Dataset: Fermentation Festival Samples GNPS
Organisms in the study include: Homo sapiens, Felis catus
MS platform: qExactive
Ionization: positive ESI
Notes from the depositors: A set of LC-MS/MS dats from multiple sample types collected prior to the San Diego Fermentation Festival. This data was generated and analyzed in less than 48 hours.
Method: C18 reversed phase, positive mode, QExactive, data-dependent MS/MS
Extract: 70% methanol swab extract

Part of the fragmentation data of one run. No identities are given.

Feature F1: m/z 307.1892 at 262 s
107.0858[18]
109.1014[14]
125.0960[19]
135.0803[21]
159.0801[29]
191.1063[31]
261.1844[15]
271.1687[33]
289.1794[74]
307.1876[100]

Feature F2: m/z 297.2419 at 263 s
107.0858[48]
109.1013[100]
121.1012[81]
123.1168[55]
133.1011[36]
135.1167[60]
137.1323[33]
147.1166[38]
261.2207[35]
279.2312[79]

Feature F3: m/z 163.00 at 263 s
105.0337[25]
116.9663[23]
139.9819[100]
145.0647[1]

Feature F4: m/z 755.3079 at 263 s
131.0856[10]
195.1167[17]
253.1580[43]
313.1789[17]
395.1810[15]
455.2027[30]
515.2246[40]
575.2454[81]
635.2659[100]
695.2881[84]

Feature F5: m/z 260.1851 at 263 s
109.0648[15]
127.0753[41]
137.0596[100]
155.0700[38]
173.0807[61]
191.0589[2]
204.1392[3]
225.1482[3]
225.1835[2]
243.1599[4]

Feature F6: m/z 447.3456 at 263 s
107.0858[47]
109.1011[39]
119.0857[61]
121.1013[49]
125.0959[60]
133.1007[37]
147.1168[37]
153.0903[45]
193.1213[39]
387.2145[100]

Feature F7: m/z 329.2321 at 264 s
107.0859[22]
109.1014[36]
121.1012[23]
125.0961[41]
127.1120[26]
133.1012[17]
155.1063[37]
163.1113[20]
275.1997[49]
293.2103[100]

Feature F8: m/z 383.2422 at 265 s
107.0858[36]
109.1015[56]
123.0805[35]
137.0960[54]
151.1116[42]
193.1224[49]
207.1380[51]
273.1847[36]
291.1947[100]
383.2409[64]

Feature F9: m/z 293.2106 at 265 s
107.0493[44]
107.0857[55]
119.0857[38]
133.1011[38]
147.1166[35]
149.0959[82]
151.1116[34]
163.1115[32]
275.2001[100]
293.2104[33]

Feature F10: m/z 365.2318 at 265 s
107.0857[29]
109.1013[39]
119.0852[28]
137.0959[64]
163.1115[49]
165.0908[51]
179.1065[25]
207.1375[84]
291.1947[53]
365.2300[100]

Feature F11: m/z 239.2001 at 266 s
105.0337[21]
109.1013[49]
121.1012[18]
123.0804[16]
123.1167[24]
133.1011[17]
147.1167[16]
203.1789[28]
211.2053[100]
221.1898[15]

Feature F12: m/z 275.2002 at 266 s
105.0701[22]
107.0859[16]
119.0855[24]
133.1010[33]
147.1167[27]
149.0959[23]
159.1165[16]
211.2055[19]
257.1895[16]
275.2000[100]

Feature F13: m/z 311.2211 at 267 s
109.1014[59]
121.1012[37]
133.1013[38]
137.0959[44]
139.1115[55]
151.1115[38]
155.1064[64]
275.2000[92]
293.2102[100]
311.2189[41]

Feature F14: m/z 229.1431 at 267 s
109.1013[100]
111.0805[4]
113.0598[11]
119.0856[8]
137.0959[6]
155.1064[13]
165.1635[3]
173.1170[23]
175.1483[2]
229.1426[35]

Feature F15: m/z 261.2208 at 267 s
121.1014[19]
135.1166[21]
145.1009[13]
147.1165[18]
149.0231[18]
149.1324[11]
161.1322[16]
163.1113[48]
243.2103[45]
261.2206[100]

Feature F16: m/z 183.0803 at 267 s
105.0337[100]
109.1015[3]
113.9638[38]
123.0806[4]
125.0597[4]
131.9740[8]
141.9585[11]
159.9687[6]
165.0909[5]
183.0802[29]

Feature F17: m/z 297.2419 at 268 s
107.0857[55]
109.1014[85]
121.1012[100]
127.1117[61]
135.1167[96]
149.1323[75]
233.2262[42]
243.2101[36]
261.2208[57]
279.2310[50]

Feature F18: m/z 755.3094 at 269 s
195.1163[15]
253.1580[34]
313.1794[14]
395.1826[16]
455.2033[26]
515.2243[41]
575.2449[74]
635.2659[100]
695.2874[73]
755.3027[18]

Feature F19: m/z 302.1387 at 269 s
105.0337[12]
149.0595[100]
151.1115[1]
163.0751[55]
207.1741[1]
249.1828[3]
267.1949[8]

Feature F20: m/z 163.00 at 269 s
105.0337[40]
116.9663[23]
139.9820[100]
145.0648[1]

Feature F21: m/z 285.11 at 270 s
105.0338[28]
107.0859[3]
109.1015[3]
133.1012[3]
149.0596[100]
151.1116[6]
163.0751[45]
203.1791[2]
249.1842[7]
267.1951[8]

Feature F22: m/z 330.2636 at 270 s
107.0857[23]
125.0961[89]
133.1011[21]
151.1115[51]
161.1322[37]
163.1114[26]
171.1016[31]
179.1427[30]
189.1119[87]
277.2155[100]

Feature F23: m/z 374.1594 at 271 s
105.0338[7]
147.0438[100]
149.0595[59]
191.0700[21]
223.1323[1]

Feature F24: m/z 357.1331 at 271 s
105.0338[15]
119.0493[2]
147.0438[100]
149.0595[71]
191.0699[35]
339.1910[2]

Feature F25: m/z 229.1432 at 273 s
103.0391[2]
107.0858[2]
109.1014[100]
111.0806[4]
113.0598[6]
119.0855[10]
137.0959[6]
155.1064[14]
173.1171[24]
229.1427[43]

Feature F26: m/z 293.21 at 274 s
107.0858[43]
119.0855[38]
137.0960[48]
149.0960[40]
151.1116[77]
163.1114[60]
177.1272[38]
223.1326[38]
275.1999[79]
293.2102[100]

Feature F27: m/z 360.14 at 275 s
105.0337[10]
133.0283[20]
149.0595[100]
163.0751[1]
177.0543[19]

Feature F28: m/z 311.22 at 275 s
107.0860[37]
109.1013[50]
119.0855[29]
121.1012[43]
125.0962[38]
133.1011[32]
135.1169[31]
209.1169[29]
275.2001[84]
293.2104[100]

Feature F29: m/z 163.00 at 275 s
105.0337[51]
116.9663[23]
139.9820[100]
145.0650[1]

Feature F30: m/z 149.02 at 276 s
105.0338[100]
107.0856[2]
121.0285[10]
149.0232[36]

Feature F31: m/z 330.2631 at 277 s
107.0858[40]
109.1014[86]
119.0856[37]
123.1169[36]
125.0960[38]
133.1012[32]
135.1167[34]
155.1064[52]
173.1171[41]
277.2157[100]

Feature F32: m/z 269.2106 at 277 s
107.0859[44]
109.1014[35]
121.1013[48]
123.1168[42]
135.0804[44]
135.1167[40]
141.1272[100]
215.1792[36]
233.1898[40]
251.2004[59]

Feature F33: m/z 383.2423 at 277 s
107.0855[38]
109.1014[100]
111.0810[31]
121.1011[33]
125.0960[61]
189.1122[38]
245.1893[30]
291.1949[34]
347.2207[30]
383.2415[35]

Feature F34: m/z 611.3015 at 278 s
125.0963[3]
189.1116[4]
197.0782[13]
211.0938[29]
213.1115[5]
227.1273[12]
401.2134[2]
423.1973[52]
437.2138[29]
611.3008[100]

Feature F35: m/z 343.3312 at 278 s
105.0336[4]
114.0915[9]
115.0868[6]
143.0700[8]
149.0595[9]
254.2475[4]
308.2942[84]
325.3206[15]
326.3048[100]
343.3314[42]

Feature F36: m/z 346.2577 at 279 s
109.1013[18]
121.1012[14]
155.1067[18]
167.1062[13]
229.1950[16]
247.2053[67]
257.1907[13]
265.2159[100]
275.2005[45]
293.2109[84]

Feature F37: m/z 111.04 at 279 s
111.0441[42]
111.0556[5]
111.0806[100]
111.0919[26]

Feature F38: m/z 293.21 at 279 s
107.0857[34]
119.0856[26]
121.1013[22]
133.1010[24]
149.0961[52]
151.1116[90]
163.1115[25]
177.1272[24]
275.2000[54]
293.2097[100]

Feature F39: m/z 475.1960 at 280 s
105.0337[34]
121.1018[2]
149.0233[40]
149.0593[9]
161.0360[2]
163.0751[100]
223.0946[2]
355.1640[7]
415.1869[10]
429.2830[4]

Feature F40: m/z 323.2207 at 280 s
107.0858[36]
109.1015[37]
125.0961[61]
133.1011[32]
153.0909[46]
189.0905[34]
207.1382[53]
277.2160[33]
305.2106[56]
323.2188[100]

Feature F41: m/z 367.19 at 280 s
134.9838[3]
152.9945[14]
162.9788[15]
180.9894[100]
199.0000[4]
237.0519[4]
255.0626[2]
275.2002[2]
293.2106[4]

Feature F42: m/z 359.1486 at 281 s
105.0338[60]
107.0494[2]
109.1014[2]
121.0285[80]
121.1014[1]
125.0961[2]
163.0751[85]
179.0700[100]

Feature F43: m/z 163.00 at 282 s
105.0338[92]
107.0858[1]
116.9663[25]
139.9820[100]
145.0648[2]

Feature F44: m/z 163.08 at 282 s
105.0338[82]
107.0855[1]
116.9663[24]
139.9820[100]
145.0648[1]

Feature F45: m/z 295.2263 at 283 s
107.0857[31]
109.1014[28]
121.1013[26]
125.0960[22]
133.1012[27]
135.1166[27]
151.1116[45]
165.1272[43]
277.2156[100]
295.2263[55]

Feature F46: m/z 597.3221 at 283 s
125.0962[5]
183.0991[10]
189.1119[5]
211.0938[21]
227.1275[14]
249.1091[4]
387.2379[4]
409.2185[54]
437.2141[22]
597.3221[100]

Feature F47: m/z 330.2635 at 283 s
107.0857[46]
109.1014[100]
119.0857[39]
121.1012[50]
123.1170[34]
125.0961[57]
139.1117[38]
155.1065[53]
173.1174[60]
277.2157[81]

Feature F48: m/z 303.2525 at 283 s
109.1014[100]
111.1171[22]
123.1169[54]
133.1010[17]
137.1327[21]
197.1900[17]
211.2052[20]
229.2159[22]
259.1319[18]
285.2428[80]

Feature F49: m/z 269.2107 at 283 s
107.0857[30]
109.1014[36]
113.0599[39]
121.1012[100]
123.1170[43]
135.1168[38]
167.1064[36]
195.1014[31]
215.1789[30]
251.2005[35]

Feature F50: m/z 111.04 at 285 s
111.0445[33]
111.0807[100]
111.0917[16]

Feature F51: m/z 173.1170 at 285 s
109.1014[100]
111.0806[4]
119.0855[7]
122.0194[4]
131.0856[3]
132.0035[4]
137.0955[5]
150.0139[13]
155.1063[9]
173.1170[12]

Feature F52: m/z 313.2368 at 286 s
107.0858[25]
109.1014[34]
119.0856[26]
121.1012[26]
125.0960[47]
133.1011[34]
151.1116[29]
165.1271[24]
277.2155[100]
295.2253[94]

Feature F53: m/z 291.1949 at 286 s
109.1014[33]
137.0959[45]
163.1115[35]
165.0908[22]
179.1065[23]
189.1272[24]
207.1376[81]
245.1896[48]
273.1842[41]
291.1945[100]

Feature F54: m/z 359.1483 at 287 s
105.0337[66]
107.0497[2]
111.0442[2]
121.0285[82]
163.0751[88]
179.0700[100]
243.0985[1]

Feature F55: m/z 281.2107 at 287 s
107.0856[15]
109.1014[22]
121.1009[12]
125.0958[11]
137.0958[24]
147.1169[12]
151.1116[59]
165.1274[12]
263.2002[100]
281.2104[78]

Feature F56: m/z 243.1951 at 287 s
107.0858[24]
109.1013[100]
119.0856[26]
121.1012[24]
123.1168[65]
133.1010[51]
179.1791[34]
189.1634[80]
197.0114[51]
207.1742[24]

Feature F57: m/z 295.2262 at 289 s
107.0857[36]
109.1013[33]
121.1013[31]
125.0961[26]
133.1009[38]
147.1166[33]
151.1115[35]
179.1427[100]
277.2154[70]
295.2260[68]

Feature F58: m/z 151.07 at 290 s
105.0338[68]
106.0371[51]
107.0397[100]

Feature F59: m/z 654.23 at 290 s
337.1040[54]
338.1073[96]
339.1100[100]
340.1124[50]

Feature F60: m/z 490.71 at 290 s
105.0337[80]
149.0596[100]
197.0118[10]
267.0537[13]
334.0955[64]
345.0640[5]
371.0795[28]
389.0887[4]
475.1055[78]
476.1101[5]
